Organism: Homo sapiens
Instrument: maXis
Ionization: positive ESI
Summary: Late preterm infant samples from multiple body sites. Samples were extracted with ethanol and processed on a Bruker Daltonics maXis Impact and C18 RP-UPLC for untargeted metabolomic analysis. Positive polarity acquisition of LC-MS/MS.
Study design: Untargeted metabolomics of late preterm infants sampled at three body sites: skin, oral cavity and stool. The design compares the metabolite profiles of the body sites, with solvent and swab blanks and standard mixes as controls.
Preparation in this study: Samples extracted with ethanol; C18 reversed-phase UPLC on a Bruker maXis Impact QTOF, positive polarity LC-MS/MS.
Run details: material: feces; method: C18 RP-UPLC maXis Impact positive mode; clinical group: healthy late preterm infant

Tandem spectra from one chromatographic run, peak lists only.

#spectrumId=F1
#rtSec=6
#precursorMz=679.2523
#mass/charge, I
337.1055, 49.8
338.1087, 9.2
339.1018, 1.5
365.1368, 100.0
366.1388, 22.3
367.1425, 4.3

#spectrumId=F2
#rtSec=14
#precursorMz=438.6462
#mass/charge, I
126.0549, 17.5
138.0554, 100.0
143.0196, 10.4
144.0667, 15.7
161.0305, 12.6
168.0662, 26.6
186.0775, 18.1
187.0447, 11.4
197.0307, 7.2
203.0400, 12.5
204.0870, 25.9
245.0517, 38.1
246.0540, 9.4
247.0495, 8.8
262.0779, 7.9
263.0621, 44.2
264.0646, 11.7
305.0732, 17.0

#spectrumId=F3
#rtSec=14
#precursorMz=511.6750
#mass/charge, I
126.0555, 2.7
138.0556, 18.1
144.0659, 2.5
168.0670, 6.6
185.0415, 2.2
186.0764, 3.8
203.0513, 2.0
204.0872, 10.0
245.0516, 5.1
263.0607, 5.9
264.0644, 1.9
265.0610, 1.8
305.0746, 4.7
331.1010, 3.3
347.0949, 3.0
365.1059, 100.0
366.1089, 16.0
367.1105, 2.7

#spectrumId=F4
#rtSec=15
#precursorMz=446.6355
#mass/charge, I
126.0552, 21.4
138.0552, 67.0
144.0656, 13.9
158.9991, 12.4
168.0658, 19.4
177.0073, 11.1
186.0772, 20.7
189.0109, 11.0
191.0376, 11.3
204.0878, 18.0
219.0173, 16.2
237.0287, 14.7
261.0283, 26.2
279.0389, 100.0
280.0408, 12.3
297.0507, 8.9
321.0496, 12.4
366.1462, 8.1

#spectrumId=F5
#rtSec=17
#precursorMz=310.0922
#mass/charge, I
97.0291, 40.8
98.9755, 38.7
128.9855, 21.0
152.0251, 24.1
158.9969, 53.0
161.0297, 34.1
170.0351, 21.3
170.9973, 50.2
177.0086, 43.9
182.0336, 20.9
189.0073, 36.5
191.0402, 100.0
200.0465, 57.5
201.0070, 30.6
219.0187, 62.3
237.0262, 46.9
261.0291, 41.4
279.0402, 55.9

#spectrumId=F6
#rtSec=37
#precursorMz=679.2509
#mass/charge, I
337.1051, 50.5
338.1085, 12.1
339.1084, 1.0
365.0597, 1.3
365.1366, 100.0
366.1386, 19.1
367.1436, 3.1
485.0794, 1.1

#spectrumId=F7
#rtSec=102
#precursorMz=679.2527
#mass/charge, I
163.0713, 1.1
337.1053, 52.8
338.1116, 9.4
339.1151, 1.7
365.1366, 100.0
366.1411, 25.0
367.1429, 2.9

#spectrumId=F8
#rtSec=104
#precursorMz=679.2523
#mass/charge, I
337.1056, 45.8
338.1068, 8.2
339.1161, 1.5
365.1374, 100.0
366.0985, 1.6
366.1400, 19.9
367.1436, 3.3

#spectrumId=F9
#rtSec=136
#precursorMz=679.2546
#mass/charge, I
243.1065, 1.7
337.1064, 60.3
338.1093, 11.1
339.1073, 1.6
365.0219, 1.4
365.1375, 100.0
366.0898, 1.3
366.1405, 23.6
367.1462, 2.8
368.1513, 1.2

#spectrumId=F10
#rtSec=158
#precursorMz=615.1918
#mass/charge, I
301.0735, 13.0
302.0766, 2.7
303.0706, 1.4
337.0464, 2.3
337.1064, 100.0
338.1095, 20.3
339.1048, 1.8
407.0564, 1.4

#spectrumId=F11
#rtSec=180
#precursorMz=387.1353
#mass/charge, I
193.0381, 5.1
195.0338, 7.8
213.0454, 27.1
231.0560, 100.0
232.0581, 7.7
233.0584, 5.6
247.0284, 4.9
249.0663, 69.0
250.0725, 5.1
385.2197, 6.1

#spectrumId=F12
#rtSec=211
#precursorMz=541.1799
#mass/charge, I
227.0636, 16.1
228.0644, 5.2
245.0714, 63.7
246.0739, 10.0
247.0756, 3.6
263.0825, 100.0
264.0874, 7.3
265.0911, 3.1
267.0492, 3.0
281.0934, 7.4
351.1786, 4.0
371.0798, 14.2
389.0934, 8.3
419.1445, 13.1
420.1442, 2.8
471.1307, 3.7
539.2187, 3.6
541.1791, 47.4

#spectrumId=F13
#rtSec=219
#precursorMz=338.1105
#mass/charge, I
105.0344, 46.0
130.9993, 12.1
151.0103, 12.0
197.0148, 17.8
215.0240, 24.6
338.1100, 100.0

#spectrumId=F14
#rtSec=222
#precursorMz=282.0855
#mass/charge, I
95.0487, 11.4
105.0350, 86.8
119.0017, 6.8
149.0627, 16.2
150.0644, 6.4
160.9928, 12.4
163.0317, 8.2
179.0046, 32.9
181.0403, 7.6
197.0150, 70.3
215.0248, 100.0
216.0301, 13.1
233.0362, 6.7
267.0573, 13.3

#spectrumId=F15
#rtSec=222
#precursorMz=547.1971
#mass/charge, I
181.0505, 1.5
233.0804, 15.5
234.0833, 2.3
267.0565, 1.5
285.0664, 1.7
337.1075, 100.0
338.1109, 21.3
339.0738, 1.0
339.1122, 2.4
357.0915, 1.0

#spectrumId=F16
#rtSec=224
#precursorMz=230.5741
#mass/charge, I
77.0408, 10.1
95.0505, 16.1
100.9923, 2.9
105.0350, 100.0
106.0381, 11.3
117.0031, 3.4
145.0175, 3.0
149.0612, 54.2
150.0641, 7.6
160.9934, 14.8
163.0285, 4.4
179.0030, 30.2
180.0056, 3.8
181.0437, 3.4
197.0134, 58.8
198.0172, 6.4
215.0239, 73.6
216.0298, 3.0

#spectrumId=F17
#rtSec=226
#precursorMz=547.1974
#mass/charge, I
181.0506, 1.6
233.0800, 14.6
234.0847, 1.9
337.0367, 1.4
337.1075, 100.0
338.1107, 20.6
339.1133, 2.6

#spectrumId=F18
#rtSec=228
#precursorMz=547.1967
#mass/charge, I
233.0798, 14.0
234.0819, 1.4
337.1072, 100.0
338.1098, 19.1
339.1144, 2.9
365.1388, 1.0

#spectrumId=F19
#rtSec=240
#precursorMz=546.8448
#mass/charge, I
233.0810, 12.1
234.0824, 2.3
337.1068, 100.0
338.0361, 1.4
338.1108, 20.1
339.1109, 3.2
349.0853, 1.4

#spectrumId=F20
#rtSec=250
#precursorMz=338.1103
#mass/charge, I
105.0356, 22.2
149.0117, 16.1
179.0016, 17.4
215.0257, 35.6
338.1105, 100.0

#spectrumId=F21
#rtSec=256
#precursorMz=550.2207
#mass/charge, I
149.0619, 2.5
233.0818, 8.9
237.1074, 2.4
285.0788, 2.5
337.1085, 100.0
338.1116, 25.6
339.1126, 4.5
536.2412, 2.7
550.2163, 19.5

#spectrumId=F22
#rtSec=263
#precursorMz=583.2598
#mass/charge, I
149.0606, 3.6
225.1020, 3.4
241.1368, 10.2
253.1347, 7.9
255.1113, 3.6
267.1591, 7.4
285.1299, 8.2
286.1290, 3.1
297.1218, 3.5
299.1400, 10.3
337.1142, 6.4
338.1138, 3.0
504.2658, 4.0
523.2444, 5.1
581.2438, 20.8
581.3734, 6.4
583.2603, 100.0

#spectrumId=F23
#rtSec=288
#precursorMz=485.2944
#mass/charge, I
149.0620, 15.0
158.0832, 18.8
159.1222, 8.6
161.1350, 11.6
211.1498, 12.4
227.1435, 18.4
261.0432, 13.6
291.1124, 11.3
319.2453, 32.4
337.2538, 63.3
338.2567, 12.2
409.0565, 9.8
412.2913, 100.0
413.2878, 36.5
430.3002, 20.7
470.2899, 13.3
471.2909, 9.2
483.2738, 9.9

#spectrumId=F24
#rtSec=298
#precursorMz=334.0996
#mass/charge, I
95.0498, 1.3
105.0344, 33.3
106.0384, 2.4
131.0030, 1.2
149.0161, 1.3
149.0612, 100.0
150.0638, 11.7
151.0692, 1.4
160.9904, 1.1
179.0043, 1.2
197.0144, 2.9
215.0254, 6.6
331.2195, 1.1

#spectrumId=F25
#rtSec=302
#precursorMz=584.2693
#mass/charge, I
241.1357, 6.4
285.1259, 25.0
286.1295, 10.2
287.1412, 11.7
297.1260, 13.5
298.1277, 8.2
299.1421, 25.6
337.1089, 9.3
343.1482, 7.6
463.1984, 9.7
511.2352, 10.4
512.2455, 9.2
523.2274, 8.8
566.2383, 8.7
567.2344, 10.4
581.2379, 18.0
582.2498, 23.0
584.2676, 100.0

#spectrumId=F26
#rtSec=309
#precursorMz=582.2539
#mass/charge, I
267.1176, 24.6
267.1613, 15.8
283.1110, 16.5
285.1270, 57.0
286.1302, 16.6
287.1404, 32.0
288.1434, 13.9
297.1265, 62.9
298.1300, 20.8
299.1419, 52.5
312.1483, 14.3
509.2168, 19.4
510.2255, 16.1
523.2355, 18.4
565.2397, 18.2
567.2314, 42.5
568.2427, 21.4
582.2486, 100.0

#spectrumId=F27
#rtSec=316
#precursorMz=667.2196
#mass/charge, I
227.1462, 3.8
335.1890, 3.8
337.1076, 100.0
338.1111, 15.1
351.1837, 4.3
353.1032, 72.9
354.1073, 12.2
381.1652, 3.9
549.2396, 3.7
609.2501, 6.3
622.0286, 4.0

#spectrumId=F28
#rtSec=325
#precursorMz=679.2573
#mass/charge, I
246.9820, 1.4
336.9949, 1.0
337.1083, 51.9
338.1126, 9.1
339.1095, 1.8
365.0231, 1.2
365.1400, 100.0
366.1442, 25.6
367.1450, 2.2
391.0979, 1.6

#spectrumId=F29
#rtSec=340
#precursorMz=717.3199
#mass/charge, I
299.1426, 100.0
300.1447, 23.3
301.1510, 2.2
365.1421, 1.5
391.0937, 1.6
399.0814, 1.8
431.1831, 13.2
432.1882, 3.0
433.1888, 1.5

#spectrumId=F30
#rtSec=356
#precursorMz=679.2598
#mass/charge, I
243.1012, 1.0
337.1091, 49.3
338.1123, 9.8
339.1143, 1.3
365.1399, 100.0
365.2395, 1.1
366.1418, 20.6
367.1446, 4.5
391.0820, 1.4
677.4509, 1.1

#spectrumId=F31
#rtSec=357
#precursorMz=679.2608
#mass/charge, I
163.0776, 1.1
243.1049, 1.2
335.2228, 1.0
337.1085, 56.2
338.1123, 10.8
339.1133, 1.5
363.1051, 1.2
365.0439, 1.0
365.1404, 100.0
366.1424, 21.2
367.1465, 3.4
369.1823, 1.0
391.0929, 1.5

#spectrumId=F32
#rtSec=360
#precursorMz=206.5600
#mass/charge, I
56.9675, 5.5
77.0406, 23.2
84.9645, 2.9
95.0519, 20.3
105.0362, 100.0
106.0390, 9.3
117.0038, 6.8
149.0658, 2.7
150.9866, 17.8
160.9932, 20.0
168.9972, 14.3
179.0043, 42.8
180.0058, 3.3
184.0099, 4.1
195.0143, 3.4
197.0149, 84.5
198.0177, 3.2
202.0180, 4.1

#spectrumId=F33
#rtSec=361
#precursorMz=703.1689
#mass/charge, I
149.0617, 3.5
197.0142, 1.4
215.0257, 2.2
267.0573, 3.0
285.0693, 5.1
334.1024, 1.2
371.0856, 2.9
389.0512, 16.0
390.0566, 3.4
391.0496, 5.5
407.0617, 100.0
408.0650, 20.0
409.0597, 30.3
410.0635, 5.2
411.0595, 1.7
425.0731, 1.8
430.0764, 1.1

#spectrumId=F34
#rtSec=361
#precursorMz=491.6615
#mass/charge, I
105.0353, 39.4
106.0386, 3.3
149.0619, 62.2
150.0655, 6.4
179.0039, 3.7
197.0150, 6.9
215.0254, 10.9
267.0572, 6.6
273.0811, 2.8
285.0679, 9.2
334.1008, 100.0
335.1035, 12.1
345.0686, 3.8
371.0845, 13.4
372.0880, 2.7
389.0953, 9.1
475.1122, 29.5
476.1152, 8.2

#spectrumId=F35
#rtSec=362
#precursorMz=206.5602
#mass/charge, I
56.9692, 5.6
77.0418, 21.2
95.0514, 24.7
105.0357, 100.0
106.0391, 10.7
117.0025, 8.9
150.9867, 21.4
160.9931, 27.8
168.9972, 8.8
179.0037, 66.5
184.0033, 4.8
197.0144, 93.6
198.0183, 6.2

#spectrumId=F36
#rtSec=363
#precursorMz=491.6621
#mass/charge, I
105.0352, 41.7
106.0385, 3.2
149.0619, 67.9
150.0652, 7.4
179.0047, 4.4
197.0151, 6.7
215.0256, 11.6
267.0568, 6.8
273.0818, 2.7
285.0685, 10.3
334.1007, 100.0
335.1034, 12.5
345.0687, 3.8
371.0846, 13.9
372.0881, 2.8
389.0953, 9.7
475.1124, 31.2
476.1158, 9.2

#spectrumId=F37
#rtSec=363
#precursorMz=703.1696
#mass/charge, I
149.0619, 5.4
197.0150, 1.9
215.0245, 3.4
267.0575, 3.4
285.0673, 4.9
371.0827, 2.4
389.0512, 16.7
390.0561, 2.9
391.0490, 4.4
407.0616, 100.0
408.0649, 18.1
409.0592, 31.2
410.0634, 4.9
411.0613, 1.6
425.0730, 1.7
430.0789, 1.2

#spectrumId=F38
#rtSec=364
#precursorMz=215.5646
#mass/charge, I
77.0419, 14.3
95.0502, 15.3
105.0358, 100.0
160.9941, 29.0
179.0046, 57.1
197.0156, 80.3
198.0180, 5.8

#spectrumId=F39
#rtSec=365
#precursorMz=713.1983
#mass/charge, I
149.0619, 13.6
267.0576, 6.3
285.0679, 8.9
337.1069, 16.1
338.1128, 4.2
339.1187, 3.8
371.0910, 8.2
373.2308, 3.5
389.0939, 11.0
391.0945, 4.3
399.0797, 100.0
400.0836, 21.8
407.0665, 4.1
417.0903, 79.8
418.0967, 14.6
425.0791, 3.4
469.0547, 4.7
619.2352, 12.7

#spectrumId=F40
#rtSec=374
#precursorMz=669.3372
#mass/charge, I
227.1275, 5.3
233.0736, 6.1
243.0925, 4.4
247.0868, 6.9
261.1029, 11.8
337.1080, 100.0
338.1120, 19.4
355.2231, 19.2
356.2184, 4.5
371.2135, 12.7
373.2314, 90.8
374.2336, 19.4
375.2389, 6.6
391.2412, 34.1
392.2419, 5.6
539.2011, 10.3
622.0440, 6.4
669.3380, 20.3

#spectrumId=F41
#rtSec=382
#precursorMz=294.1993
#mass/charge, I
81.0726, 6.7
84.0166, 5.7
93.0219, 17.4
98.9761, 9.1
99.0217, 12.8
112.0302, 43.2
112.9943, 7.4
121.0355, 20.9
131.0040, 68.3
149.0143, 100.0
167.0252, 51.1
185.0347, 5.0
197.0134, 6.1
223.0515, 51.3
239.1368, 8.7
257.1456, 20.2
275.1564, 90.6
276.1595, 12.3

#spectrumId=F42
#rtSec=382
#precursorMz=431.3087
#mass/charge, I
95.0883, 7.4
105.0371, 7.1
112.0299, 100.0
121.0347, 21.9
131.0038, 18.8
149.0138, 29.6
167.0254, 18.2
183.1757, 12.6
203.1140, 69.8
223.0510, 61.6
257.1467, 12.6
275.1573, 32.0
276.1600, 7.0
293.1675, 16.8
294.1986, 37.3
294.7020, 15.6
331.1855, 20.2
349.1955, 31.8

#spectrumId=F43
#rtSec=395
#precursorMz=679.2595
#mass/charge, I
335.1941, 1.8
337.1089, 100.0
338.1122, 20.2
339.1151, 1.9
353.2025, 1.4
365.1404, 72.9
366.1438, 16.4
367.1443, 1.7

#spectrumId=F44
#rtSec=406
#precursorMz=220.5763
#mass/charge, I
77.0401, 11.7
95.0512, 13.0
105.0358, 100.0
106.0489, 5.4
150.9861, 25.7
160.9926, 10.5
165.9950, 2.8
168.9986, 16.5
179.0041, 42.1
180.0065, 2.7
197.0155, 57.5
198.0217, 5.9
202.0174, 3.6
212.9850, 3.5
215.0258, 92.0
216.0285, 8.4
218.1607, 2.8

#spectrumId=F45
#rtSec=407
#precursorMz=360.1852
#mass/charge, I
95.0509, 3.2
105.0354, 100.0
106.0388, 6.0
160.9935, 1.9
163.0776, 97.7
164.0815, 9.0
179.0041, 5.2
197.0136, 6.7
215.0257, 12.3

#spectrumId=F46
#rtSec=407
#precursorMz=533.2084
#mass/charge, I
105.0355, 84.6
149.0618, 13.1
163.0776, 100.0
164.0806, 21.1
179.0045, 11.5
197.0133, 7.9
209.0657, 8.3
215.0237, 21.6
301.1150, 29.3
362.1335, 68.2
381.1068, 21.6
399.1174, 58.9
400.1214, 15.3
419.1215, 7.7
503.1450, 79.3
504.1461, 26.5
521.1519, 27.5
522.1559, 8.6

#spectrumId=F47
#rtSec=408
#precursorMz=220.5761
#mass/charge, I
77.0413, 15.3
95.0505, 18.7
105.0358, 100.0
106.0412, 11.5
117.0025, 5.5
147.9840, 4.2
150.9852, 21.7
151.9897, 5.1
160.9936, 26.6
168.9969, 14.1
179.0047, 40.5
180.0035, 5.1
197.0153, 71.7
198.0184, 10.7
209.0285, 4.2
211.0297, 5.0
212.9863, 4.2
215.0250, 95.1

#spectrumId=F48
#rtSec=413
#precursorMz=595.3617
#mass/charge, I
87.0425, 6.6
89.0620, 17.8
121.0678, 10.2
133.0887, 48.0
144.0800, 14.1
147.0815, 7.1
166.0934, 9.1
177.1158, 13.0
188.1035, 6.7
247.2095, 21.5
355.2217, 6.6
365.1416, 6.8
407.2068, 7.3
451.2374, 14.2
495.2607, 9.9
593.3513, 33.3
593.6832, 34.2
595.3589, 100.0

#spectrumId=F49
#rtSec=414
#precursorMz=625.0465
#mass/charge, I
393.9749, 2.0
413.9822, 1.3
415.9773, 1.2
455.9915, 1.5
475.9960, 2.1
477.9953, 4.4
540.0123, 10.5
541.0178, 1.4
558.0209, 3.2
622.0357, 100.0
623.0385, 16.5
625.0397, 3.2

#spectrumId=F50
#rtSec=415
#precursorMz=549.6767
#mass/charge, I
89.0615, 42.2
121.0670, 29.1
133.0876, 86.1
135.0842, 12.5
144.0794, 31.6
147.0832, 26.4
177.1146, 34.8
233.0758, 23.0
247.2081, 44.2
291.2376, 20.5
337.1086, 100.0
337.2112, 29.6
338.1115, 25.0
355.2229, 20.1
407.2032, 32.4
451.2323, 32.5
495.2630, 30.2
539.2918, 14.7

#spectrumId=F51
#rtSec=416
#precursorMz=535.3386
#mass/charge, I
89.0622, 100.0
121.0670, 66.8
133.0870, 96.3
177.1159, 52.2
188.0151, 42.5
207.0579, 35.8
247.2101, 86.9
254.1015, 31.1
291.1286, 34.2
291.2377, 30.8
309.1421, 37.9
314.1465, 34.2
337.2114, 92.9
363.1822, 48.0
407.2101, 66.8
451.2347, 57.4
452.2411, 37.6
495.2582, 38.1

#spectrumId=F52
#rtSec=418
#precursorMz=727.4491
#mass/charge, I
89.0610, 7.9
121.0668, 3.4
124.0829, 2.8
133.0888, 11.6
144.0783, 4.5
166.0949, 3.5
177.1144, 8.7
188.1064, 2.9
247.2095, 8.8
248.2125, 2.4
291.2374, 6.2
363.1832, 2.7
407.2103, 3.6
451.2368, 4.5
724.4335, 7.5
724.9323, 4.8
725.4431, 3.7
727.4464, 100.0

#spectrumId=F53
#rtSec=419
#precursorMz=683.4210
#mass/charge, I
89.0624, 6.7
121.0663, 3.5
133.0881, 10.3
166.0915, 3.3
177.1153, 5.3
247.2084, 7.0
275.1570, 4.5
291.2357, 4.8
337.1104, 10.0
338.1133, 6.5
365.1414, 19.0
366.1448, 22.0
407.2113, 3.6
451.2382, 4.7
680.4140, 8.2
680.9144, 5.1
681.4225, 4.1
683.4197, 100.0

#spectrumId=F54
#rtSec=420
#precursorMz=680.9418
#mass/charge, I
89.0622, 4.0
133.0889, 6.3
144.0796, 2.2
147.0833, 1.4
149.1004, 1.5
166.0923, 1.9
177.1149, 2.6
247.2093, 4.3
275.1595, 1.4
291.2360, 1.8
337.1104, 45.8
338.1122, 7.4
365.1416, 100.0
366.1440, 20.7
367.1446, 4.2
407.2138, 1.3
451.2386, 2.1
495.2636, 1.4

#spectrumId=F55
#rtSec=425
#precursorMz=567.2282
#mass/charge, I
89.0648, 6.5
251.1270, 4.7
337.1089, 4.5
347.1148, 32.3
348.1156, 9.8
407.0623, 6.1
409.0587, 4.5
445.1871, 13.5
446.1960, 6.1
564.2987, 4.9
565.3349, 4.4
567.2256, 100.0

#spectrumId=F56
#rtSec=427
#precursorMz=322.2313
#mass/charge, I
90.0187, 6.0
93.0216, 16.3
99.0226, 14.4
112.0301, 59.6
112.9921, 4.0
121.0354, 18.6
131.0033, 55.9
149.0137, 76.5
167.0248, 49.7
217.1328, 7.5
223.0520, 53.1
267.1677, 13.6
268.1689, 3.8
285.1774, 29.1
286.1799, 5.4
303.1888, 100.0
304.1918, 21.8
305.1832, 3.6

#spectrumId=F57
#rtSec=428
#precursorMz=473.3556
#mass/charge, I
112.0302, 100.0
121.0355, 22.9
131.0038, 12.5
149.0148, 24.2
167.0240, 14.8
174.0746, 10.6
211.2068, 5.9
217.1301, 84.6
223.0525, 74.0
285.1774, 11.9
303.1872, 39.8
304.1919, 6.0
321.1967, 7.4
322.2315, 44.7
322.7328, 21.0
359.2158, 28.8
377.2240, 20.9
473.3496, 19.4

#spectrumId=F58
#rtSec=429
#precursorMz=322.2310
#mass/charge, I
90.0184, 6.6
93.0223, 13.6
95.0859, 3.9
99.0226, 10.3
112.0300, 56.2
112.9938, 4.8
121.0345, 9.8
131.0039, 52.0
149.0138, 63.6
150.0175, 4.0
167.0244, 35.4
223.0515, 48.6
224.0544, 5.0
267.1655, 15.7
285.1766, 37.8
286.1844, 4.0
303.1888, 100.0
304.1915, 15.1

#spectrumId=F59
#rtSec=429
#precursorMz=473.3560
#mass/charge, I
112.0307, 100.0
121.0366, 40.7
131.0034, 18.1
149.0143, 28.8
167.0258, 13.6
211.2076, 11.7
217.1303, 83.1
223.0524, 72.3
285.1771, 17.6
286.1803, 9.4
303.1883, 68.8
304.1909, 14.0
322.2297, 48.6
322.7334, 15.6
359.2168, 31.1
360.2200, 10.1
377.2192, 19.0
473.3500, 34.2

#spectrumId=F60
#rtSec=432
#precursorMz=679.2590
#mass/charge, I
285.1756, 1.8
303.1917, 6.5
337.1089, 48.6
338.1109, 7.3
339.1172, 1.3
341.2069, 1.6
359.2131, 4.2
365.0612, 2.7
365.1402, 100.0
366.1448, 22.0
367.1440, 4.0
371.2152, 1.2
375.2541, 1.6
377.1829, 1.3
395.1896, 1.1
551.3995, 1.4
569.4135, 1.8
677.4592, 1.6
